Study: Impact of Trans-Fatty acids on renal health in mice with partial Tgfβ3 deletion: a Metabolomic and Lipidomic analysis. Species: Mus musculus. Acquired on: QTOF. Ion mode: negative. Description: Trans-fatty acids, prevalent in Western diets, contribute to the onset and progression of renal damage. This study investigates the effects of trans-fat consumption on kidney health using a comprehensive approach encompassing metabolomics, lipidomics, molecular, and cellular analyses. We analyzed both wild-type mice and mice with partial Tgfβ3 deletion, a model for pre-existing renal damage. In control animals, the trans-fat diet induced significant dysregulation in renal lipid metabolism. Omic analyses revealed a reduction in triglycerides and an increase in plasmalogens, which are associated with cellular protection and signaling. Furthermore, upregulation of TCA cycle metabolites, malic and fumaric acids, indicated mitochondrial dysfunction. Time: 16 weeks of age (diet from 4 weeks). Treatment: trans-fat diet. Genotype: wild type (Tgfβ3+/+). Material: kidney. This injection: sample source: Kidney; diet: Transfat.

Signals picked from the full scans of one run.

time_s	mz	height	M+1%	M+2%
15	248.963	1.0e3	-	-
23	221.976	1.1e3	-	-
33	230.986	9.5e2	-	-
34	330.977	1.2e3	-	-
38	262.860	3.2e3	-	-
38	130.889	2.6e3	-	-
38	144.943	2.4e3	-	-
38	306.908	2.3e3	-	-
38	288.936	2.1e3	-	-
38	70.999	1.7e3	-	-
38	305.861	1.7e3	-	-
38	275.906	1.6e3	-	-
38	334.863	1.6e3	-	-
38	215.866	1.6e3	-	-
38	138.907	1.4e3	-	-
38	455.790	1.3e3	-	-
38	99.945	1.2e3	-	-
38	171.876	1.2e3	-	-
38	56.943	1.0e3	-	-
38	144.868	9.8e2	-	-
38	366.907	9.5e2	-	-
39	188.934	1.8e3	-	-
39	176.950	1.3e3	-	-
39	236.968	1.2e3	-	-
39	292.980	1.2e3	-	-
39	444.020	1.2e3	-	-
39	57.962	1.1e3	-	-
39	461.002	1.0e3	-	-
39	487.023	1.0e3	-	-
40	192.930	2.5e3	-	-
40	297.900	2.2e3	-	-
40	104.929	2.1e3	-	-
40	294.954	2.0e3	-	-
40	375.843	1.8e3	-	-
40	260.917	1.2e3	-	-
40	530.025	1.0e3	-	-
40	666.004	9.7e2	-	-
41	173.104	3.1e3	-	-
42	327.970	1.4e3	-	-
43	394.054	2.2e3	-	-
43	128.932	2.1e3	-	-
43	313.098	2.0e3	-	-
43	346.970	1.7e3	-	-
43	190.010	1.2e3	-	-
44	430.045	3.2e3	-	-
44	150.042	2.9e3	-	-
44	204.004	2.5e3	-	-
44	101.024	2.4e3	-	-
44	190.944	2.4e3	-	-
44	79.958	2.1e3	-	-
44	356.009	2.0e3	-	-
44	217.931	1.9e3	-	-
44	145.014	1.9e3	-	-
44	377.020	1.6e3	-	-
44	140.033	1.5e3	-	-
44	332.993	1.4e3	-	-
44	116.036	1.3e3	-	-
45	133.014	3.2e3	-	-
45	485.087	3.1e3	-	-
45	507.068	2.9e3	-	-
45	94.981	2.8e3	-	-
45	379.085	2.8e3	-	-
45	115.004	2.6e3	-	-
45	418.027	2.4e3	-	-
45	253.050	1.9e3	-	-
45	207.837	1.9e3	-	-
45	208.985	1.8e3	-	-
45	110.899	1.7e3	-	-
45	523.041	1.6e3	-	-
45	129.019	1.5e3	-	-
45	324.094	1.5e3	-	-
45	202.860	1.4e3	-	-
45	338.918	1.3e3	-	-
45	411.107	1.2e3	-	-
45	117.019	1.0e3	-	-
46	205.840	3.2e3	-	-
46	403.149	2.9e3	-	-
46	108.902	2.8e3	-	-
46	544.081	2.4e3	-	-
46	144.872	2.4e3	-	-
46	212.002	2.4e3	-	-
46	146.081	2.4e3	-	-
46	283.084	2.3e3	-	-
46	471.152	2.2e3	-	-
46	200.863	2.1e3	-	-
46	148.007	2.0e3	-	-
46	217.884	1.9e3	-	-
46	439.069	1.8e3	-	-
46	347.993	1.8e3	-	-
46	560.151	1.6e3	-	-
46	277.074	1.6e3	-	-
46	257.939	9.6e2	-	-
47	168.872	3.2e3	-	-
47	290.874	3.1e3	-	-
47	107.050	3.1e3	-	-
47	549.176	3.1e3	-	-
47	181.838	2.7e3	-	-
47	275.909	2.6e3	-	-
47	189.869	2.6e3	-	-
47	311.884	2.4e3	-	-
